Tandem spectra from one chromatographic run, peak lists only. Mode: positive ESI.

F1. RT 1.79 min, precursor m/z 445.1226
mz,intensity
165.1409,4
181.0155,4
193.0924,5
196.9290,6
207.0928,7
227.2784,3
278.1855,4
290.0850,2
311.2712,5
314.1936,4
318.9847,3
340.9634,3
362.8520,43
371.2820,6
385.1883,9
385.9925,2
387.1932,11
400.8907,5
426.4268,7
427.3044,8
429.0230,100
436.8365,5

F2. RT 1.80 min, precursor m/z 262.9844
mz,intensity
105.0409,68
109.1292,22
147.1028,11
153.1158,9
217.2482,13
221.8474,15
245.3084,100

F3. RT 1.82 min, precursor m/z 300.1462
mz,intensity
94.9967,9
98.1028,2
99.0327,4
157.0474,4
173.1466,11
187.1060,7
199.9556,19
216.1165,2
240.0211,10
242.2246,6
282.3203,72
283.2170,100

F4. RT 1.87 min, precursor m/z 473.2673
mz,intensity
283.7156,31
310.0038,31
355.3268,26
372.9024,15
375.4514,5
385.2787,12
387.9472,23
391.0695,100
412.8712,16
413.7180,38
424.8697,62
428.8006,7
438.3883,14
455.3979,55
456.3243,22

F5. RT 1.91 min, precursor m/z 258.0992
mz,intensity
93.8786,2
97.0035,2
120.9218,2
189.0500,2
208.9567,2
225.0510,2
249.2120,2
258.0973,100

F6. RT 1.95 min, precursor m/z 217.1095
mz,intensity
83.0517,26
95.0747,3
155.1412,28
158.1085,33
173.0650,100
175.1791,9
199.1544,99

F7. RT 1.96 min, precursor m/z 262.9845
mz,intensity
119.1318,41
123.0248,33
153.1084,100
192.2207,31
195.2307,5
205.1780,36
206.2491,23
217.1210,58
221.2748,23
235.1908,43
244.1926,33
246.2526,62

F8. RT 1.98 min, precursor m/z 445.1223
mz,intensity
207.0997,6
221.1281,5
223.0343,3
239.9307,2
263.2489,3
289.2224,3
341.1489,9
342.0336,3
359.2791,3
360.0232,7
360.9888,3
363.0487,27
364.1769,3
385.1591,12
386.1798,9
387.2621,9
399.4340,7
429.1642,100
429.8807,6
436.9669,6

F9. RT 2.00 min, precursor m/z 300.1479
mz,intensity
116.8601,11
167.9972,7
237.2241,6
241.2260,21
255.1932,8
256.1630,7
268.2467,18
269.3129,28
281.3391,12
282.3299,40
283.2907,100
290.9099,9

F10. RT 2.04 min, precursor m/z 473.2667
mz,intensity
122.9497,10
193.1037,10
213.0023,37
227.0139,11
247.3043,48
249.0291,8
251.1534,29
269.1595,50
273.8152,27
313.3304,31
322.1008,83
355.2354,52
357.2444,18
386.9302,6
388.1471,78
390.9830,100
396.9988,20
413.1872,67
415.3503,57
437.4063,10
454.5526,48
455.7613,42

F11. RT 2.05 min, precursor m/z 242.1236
mz,intensity
142.1495,21
153.1270,12
157.1098,3
168.1094,12
182.0869,18
211.8702,13
224.1362,77
225.1028,100

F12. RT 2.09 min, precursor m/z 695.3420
mz,intensity
264.8362,14
271.1941,16
381.9782,17
427.4695,21
478.2153,21
492.1884,18
493.1502,29
501.2533,16
535.4536,21
565.2465,100
571.4237,23
583.4012,52
591.2048,14
592.0694,21
612.5125,27
624.4469,18
635.0295,33
635.6382,14
660.3373,25
673.2613,30
677.2463,51
683.4577,37

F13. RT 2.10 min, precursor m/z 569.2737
mz,intensity
235.2780,27
251.8513,22
303.2060,17
337.0082,19
344.3133,16
350.6594,83
358.1324,16
360.3398,33
366.8654,48
371.8759,69
404.4396,21
409.4903,100
457.2749,19
497.0177,85
504.4588,60
508.9947,13
511.3182,48
523.1943,26
525.0554,94
527.6071,18
551.2875,32
552.5380,28

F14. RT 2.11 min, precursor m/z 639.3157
mz,intensity
184.1319,20
322.2681,16
336.3570,18
339.6643,39
363.6539,33
385.1499,18
415.2682,20
465.6548,65
495.4844,32
501.0891,100
527.1876,21
529.5997,24
558.3687,15
567.1042,24
581.2007,17
585.3920,21
595.5991,15
612.9186,24
621.4767,63
622.5033,15
626.1476,17
627.1447,17

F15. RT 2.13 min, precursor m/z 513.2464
mz,intensity
193.1254,5
243.7812,9
270.2475,15
271.3006,72
288.3322,6
309.2547,5
384.0403,7
413.2079,9
432.3054,5
437.3200,4
451.4865,5
453.1385,10
467.2689,7
469.2031,18
473.3578,7
477.0775,6
481.1609,7
486.8521,5
494.5193,20
495.5989,100
496.6035,13
504.2697,7

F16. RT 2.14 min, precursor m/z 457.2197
mz,intensity
116.9528,8
140.0656,15
195.0695,12
199.0486,13
215.2375,7
238.0681,18
281.2802,18
295.0383,7
370.9253,8
374.3008,15
375.3245,7
385.1929,23
398.3520,7
399.2589,13
410.3738,15
421.2018,11
422.1297,65
438.5058,12
439.3515,47
440.3778,100
447.9326,13
448.8528,20

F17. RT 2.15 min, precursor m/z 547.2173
mz,intensity
273.7467,3
287.2157,3
291.2397,3
317.7703,4
344.7126,4
409.4222,9
410.3014,5
411.1457,3
414.3052,4
440.8243,9
447.7811,7
471.1423,3
485.3052,3
503.3232,4
511.9314,10
515.1172,8
529.2809,100
530.3325,85
532.5585,5
536.3375,12
538.3392,8
539.0059,5

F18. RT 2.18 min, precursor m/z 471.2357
mz,intensity
233.1156,10
241.2372,17
243.1187,12
283.2117,33
304.1950,10
319.3744,10
330.1399,10
333.2045,15
351.1328,18
389.2851,14
397.1656,11
407.2166,18
411.7073,19
413.2420,27
414.1880,20
415.2631,10
435.4677,31
444.6670,36
453.1344,100
454.1080,59
460.0354,28
462.4475,98

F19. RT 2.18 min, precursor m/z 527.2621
mz,intensity
243.0962,8
254.1006,8
305.9440,14
311.1529,8
337.0243,18
339.0649,9
339.9344,18
365.1789,10
386.8161,24
388.9753,34
413.6567,13
424.8477,39
446.4520,13
452.1031,9
456.2964,8
462.9602,34
492.2767,16
498.7218,10
509.4948,100
510.4680,38
516.4893,25
518.2149,30

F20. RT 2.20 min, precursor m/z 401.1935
mz,intensity
152.9890,10
166.9875,5
201.1248,5
213.1740,9
227.2495,9
255.7181,5
261.1758,10
270.0255,8
288.1893,5
297.3573,5
298.1786,10
300.2295,11
313.1947,6
318.2556,4
343.2458,9
357.3691,5
365.1040,6
378.2703,7
383.2585,100
384.3405,42
385.1615,9
392.7683,23

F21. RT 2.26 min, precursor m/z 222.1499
mz,intensity
87.0894,9
91.0539,40
104.1103,19
116.1404,5
124.0742,6
130.0285,32
132.0559,2
136.1096,36
160.1924,4
162.1757,2
178.1628,7
203.1422,4
204.1114,100

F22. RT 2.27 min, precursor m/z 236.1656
mz,intensity
56.0386,3
91.1187,36
101.0811,11
104.0990,100
121.9999,3
130.1154,3
130.9627,7
135.9977,68
138.1145,4
144.0138,75
149.1879,3
176.0475,4
189.1065,3
207.1425,7
208.0649,9
218.1582,73
219.0991,6

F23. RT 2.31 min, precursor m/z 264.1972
mz,intensity
104.1255,9
124.1556,3
152.1633,5
156.0275,3
157.9547,6
161.1977,2
164.0527,2
172.0802,47
174.0075,2
178.1484,5
181.9115,4
204.1161,4
218.0865,9
220.2015,4
228.2368,6
236.1223,10
246.1048,100
247.1475,16

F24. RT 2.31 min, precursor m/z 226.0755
mz,intensity
100.1105,12
104.0968,6
128.1264,4
136.1176,3
150.1894,4
152.1700,3
155.1708,2
180.1896,9
181.1618,3
193.1651,4
194.2023,5
207.1258,3
208.0990,100
209.2136,10

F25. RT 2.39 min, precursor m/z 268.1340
mz,intensity
100.0075,4
113.8876,3
136.0623,43
140.9586,3
162.1125,3
210.0801,100
268.1342,52

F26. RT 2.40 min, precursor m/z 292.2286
mz,intensity
91.0622,32
97.1128,11
104.1249,7
136.1442,69
139.0670,4
153.0804,2
157.0923,67
184.0765,2
198.1463,5
200.1836,100
204.2080,3
209.2648,2
229.0327,5
242.1685,4
256.1528,9
260.2021,3
273.2440,7
274.1371,83
275.1675,21

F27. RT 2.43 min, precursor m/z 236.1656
mz,intensity
87.0109,5
91.0761,72
104.1195,41
136.1233,100
144.0807,89
159.1367,4
175.1254,2
190.0579,7
217.0150,19
218.1318,24

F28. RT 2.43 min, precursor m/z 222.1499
mz,intensity
91.1198,72
114.1409,13
116.1134,36
130.0442,95
136.0850,100
152.1708,4
165.1346,8
177.1570,2
195.1628,75
204.0695,10
207.1807,3

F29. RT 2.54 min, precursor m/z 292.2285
mz,intensity
109.1364,22
129.0782,10
139.1043,7
144.1692,19
152.0728,5
157.1702,100
166.1705,7
191.1887,9
193.1673,11
199.2337,12
206.0216,14
231.2372,10
234.2843,10
247.2163,17
256.2213,10
257.2008,11
260.2874,7
261.2002,19
274.2293,72
275.1827,17
282.7524,30
284.3495,14

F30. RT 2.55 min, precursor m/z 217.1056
mz,intensity
85.0678,7
87.0999,5
111.0711,2
114.1127,2
121.0707,3
128.0385,9
129.0849,4
138.1665,4
155.1411,34
156.1096,5
171.9960,2
173.0961,37
175.0962,7
187.0721,4
198.1804,19
199.1030,100
201.2038,3

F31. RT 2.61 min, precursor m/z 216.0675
mz,intensity
57.8897,10
85.1179,47
124.1622,8
128.1248,100
157.1793,33
186.1927,12
188.2380,21
199.2053,21

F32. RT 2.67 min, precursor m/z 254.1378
mz,intensity
142.9229,6
147.1842,22
148.1192,13
162.0643,5
163.1164,39
172.2069,33
172.9552,9
184.1030,23
186.9405,51
194.1056,10
216.2728,19
222.1329,71
223.2740,42
224.1746,5
236.2002,49
237.1145,100

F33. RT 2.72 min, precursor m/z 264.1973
mz,intensity
91.0995,34
120.0242,5
122.1053,5
127.1390,9
129.1521,54
148.1340,11
156.2057,14
158.1089,5
165.1502,11
171.2075,17
172.1908,100
177.0721,5
190.1236,8
195.1579,4
204.1335,18
206.2574,6
221.1599,30
230.0566,25
236.1474,10
237.1800,21
246.2273,28
247.2356,36

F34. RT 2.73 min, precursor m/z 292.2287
mz,intensity
91.0438,30
121.0276,7
128.9353,45
134.1538,8
136.1747,32
156.0904,24
157.1833,51
194.1586,11
199.2319,55
200.2100,100
219.2706,9
222.0204,9
234.2983,7
237.2720,13
245.2282,12
249.2560,54
259.2758,6
260.2662,8
261.1646,12
264.1353,15
275.3036,5
283.2687,20

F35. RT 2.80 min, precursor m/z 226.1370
mz,intensity
134.0996,45
138.1650,9
167.1755,47
168.0664,17
169.1052,31
180.1263,15
183.2020,19
193.1776,39
194.2473,22
195.0943,4
208.2004,100
209.1019,42

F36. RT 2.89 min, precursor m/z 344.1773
mz,intensity
282.2568,100
283.2769,31
284.1457,2
326.2943,5
327.2767,33

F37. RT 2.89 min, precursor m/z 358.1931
mz,intensity
91.0548,1
266.2146,1
297.2271,1
358.1933,100

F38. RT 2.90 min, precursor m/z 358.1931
mz,intensity
153.0727,10
216.0263,8
223.1802,10
238.1635,8
252.1677,14
258.0374,11
266.2693,44
271.0613,27
296.2802,90
297.2611,100
299.2501,11
300.2797,11
301.2402,23
312.2569,15
316.9874,80
326.1287,9
330.7624,25
339.3608,11
340.3826,44
341.2859,83
343.1401,11
349.1869,10

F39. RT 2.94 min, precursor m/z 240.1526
mz,intensity
91.0914,14
112.0957,5
135.0812,7
136.0318,3
148.0659,20
151.9548,100
178.1066,9
222.2085,5

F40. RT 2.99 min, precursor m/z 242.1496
mz,intensity
91.0545,13
92.0584,1
150.0866,8
162.1727,1
179.1461,1
207.1382,1
242.1511,100

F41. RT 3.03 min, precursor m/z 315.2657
mz,intensity
254.2128,100
315.2657,18

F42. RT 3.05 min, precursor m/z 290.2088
mz,intensity
91.0546,100
91.8763,11
99.1300,15
134.0440,11
195.9785,11
198.0633,40
198.1867,62
198.7750,12
216.0746,12
221.9315,11
255.1302,13
256.2404,12
266.8066,11

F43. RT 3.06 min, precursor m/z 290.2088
mz,intensity
91.0500,5
112.1161,3
127.0419,7
134.1255,2
154.1460,11
163.9635,20
183.1984,6
190.1837,12
198.1099,100
208.1342,16
230.2841,18
231.2281,7
231.9371,9
242.2711,5
254.2119,18
259.2277,15
267.1096,27
271.2691,5
273.1622,28

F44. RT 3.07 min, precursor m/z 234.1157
mz,intensity
108.1259,7
109.1246,10
116.0322,5
172.0758,100
173.0961,52
174.0916,75

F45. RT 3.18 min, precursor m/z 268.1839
mz,intensity
81.0993,2
91.0904,63
109.0997,4
121.0408,5
124.1615,6
131.1354,4
140.0903,6
151.1978,13
170.0527,3
172.1539,9
176.1160,100
212.1598,3
222.2008,5
233.1216,4
236.1459,9
236.7572,2
240.2953,20
251.0834,7

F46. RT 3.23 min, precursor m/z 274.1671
mz,intensity
86.0846,6
93.0360,3
98.0149,11
116.1194,3
172.0485,100
211.2467,20
212.2388,48
216.0869,24
257.2127,37

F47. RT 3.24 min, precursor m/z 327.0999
mz,intensity
98.9829,10
98.9892,2
128.9525,2
174.9910,4
191.1532,2
245.0215,100
320.2851,2
327.1023,92

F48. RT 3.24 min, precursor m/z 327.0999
mz,intensity
133.0787,17
147.1523,6
149.1253,11
175.0381,19
197.2034,6
198.2278,8
208.1987,5
217.1663,7
222.1717,9
234.9207,12
236.1663,5
243.1560,7
245.0659,23
250.9235,100
253.2227,10
267.2768,5
281.2632,6
298.6945,6
299.3500,9
308.2945,42
309.1755,74
309.7921,9

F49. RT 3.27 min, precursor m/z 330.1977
mz,intensity
91.0546,3
238.2545,5
294.1997,1
312.2090,1
330.1982,100

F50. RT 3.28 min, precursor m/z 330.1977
mz,intensity
91.1015,3
117.1068,3
134.1745,4
195.1924,3
252.2346,2
254.1228,3
266.8297,4
270.2964,5
284.1533,4
287.2738,3
298.2062,5
298.8284,2
302.1440,5
311.2882,18
312.2249,100
313.1866,7

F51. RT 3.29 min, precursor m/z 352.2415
mz,intensity
88.0715,2
125.0468,3
136.1607,4
224.2503,4
226.2744,68
242.2244,3
246.2616,4
260.1586,26
282.0702,3
291.3095,4
314.3558,3
316.2832,100
317.1970,2
322.1513,2
333.2109,3
334.3341,6
335.3474,2

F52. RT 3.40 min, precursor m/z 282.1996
mz,intensity
91.0510,46
99.1099,5
104.0893,4
140.8541,7
165.1896,4
184.1341,7
190.1153,100
199.9907,11
207.1379,4
212.1208,20
219.2336,9
222.2158,4
224.1765,2
240.2281,4
244.2559,5
247.1923,3
254.2233,11
264.2397,40
265.2701,60

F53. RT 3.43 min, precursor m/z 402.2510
mz,intensity
136.0619,5
218.1516,7
249.3097,9
255.2589,5
266.2627,6
302.3641,100
304.3416,58
307.1664,5
310.2819,21
315.7320,5
320.2570,9
321.0983,6
331.1200,5
344.3588,19
356.3324,13
357.1093,4
363.3583,12
366.2879,23
367.3774,5
384.2800,38
385.2904,18
397.8291,11

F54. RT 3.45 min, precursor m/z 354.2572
mz,intensity
91.1257,3
228.2491,21
246.2745,8
260.2876,4
261.3044,2
262.2914,14
293.2393,3
294.2820,3
316.2929,24
318.3375,100
336.2874,4
337.2603,2

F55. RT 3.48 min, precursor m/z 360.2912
mz,intensity
87.0500,3
91.0672,5
111.1152,26
123.1487,5
136.0959,8
139.0947,2
189.2167,3
225.1660,100
268.2722,49
298.2268,6
299.2156,8
318.9541,14
342.3168,17
343.1721,3

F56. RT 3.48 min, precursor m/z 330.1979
mz,intensity
91.0547,4
238.2546,4
284.2600,6
285.2621,2
289.3577,1
330.1984,100

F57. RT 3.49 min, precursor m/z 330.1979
mz,intensity
91.1191,3
126.9951,2
202.2469,4
204.1569,3
220.1692,7
236.8372,3
238.2782,14
254.1040,4
269.2924,4
284.3129,100
285.3094,27
294.3197,3
295.2794,8
298.2733,2
299.1982,2
312.2903,23
313.3218,3
314.7502,2

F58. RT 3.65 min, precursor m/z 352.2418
mz,intensity
136.1256,3
217.0830,10
224.1487,4
226.2057,32
260.0971,16
271.1728,3
291.3298,3
316.2461,100
317.2295,9
334.2023,6

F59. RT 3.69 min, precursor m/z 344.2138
mz,intensity
91.0544,1
196.2068,1
252.2330,5
253.2407,1
282.2440,12
283.2473,21
283.3059,1
344.2137,100

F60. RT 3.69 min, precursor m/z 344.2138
mz,intensity
244.2699,2
282.2728,100
283.3067,38
327.3344,3

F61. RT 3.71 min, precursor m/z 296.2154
mz,intensity
135.1632,3
182.1663,3
197.1243,2
203.0901,3
204.2035,16
214.1025,2
217.9836,2
221.9902,3
234.2726,4
236.1035,5
243.1574,3
251.0670,4
260.2639,5
278.3372,46
279.1978,100
286.8053,6

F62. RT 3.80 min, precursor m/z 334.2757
mz,intensity
91.0180,5
97.1187,6
121.1025,2
125.1671,2
136.0350,64
163.1718,3
181.1457,14
199.1483,100
226.2050,10
242.1994,8
243.2512,4
316.3277,2

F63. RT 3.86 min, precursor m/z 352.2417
mz,intensity
136.1254,12
181.1293,3
217.1352,38
224.0583,7
226.1961,29
260.1821,19
291.2521,2
316.2778,100
334.3269,7
335.3503,3

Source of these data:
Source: Homo sapiens
Instrument: LTQ Orbitrap Velos
Study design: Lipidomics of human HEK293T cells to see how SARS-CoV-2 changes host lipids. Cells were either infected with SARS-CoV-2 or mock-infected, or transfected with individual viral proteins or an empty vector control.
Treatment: GFP plasmid
Material: cells
Time: 48 h
Strain: HEK293T
Data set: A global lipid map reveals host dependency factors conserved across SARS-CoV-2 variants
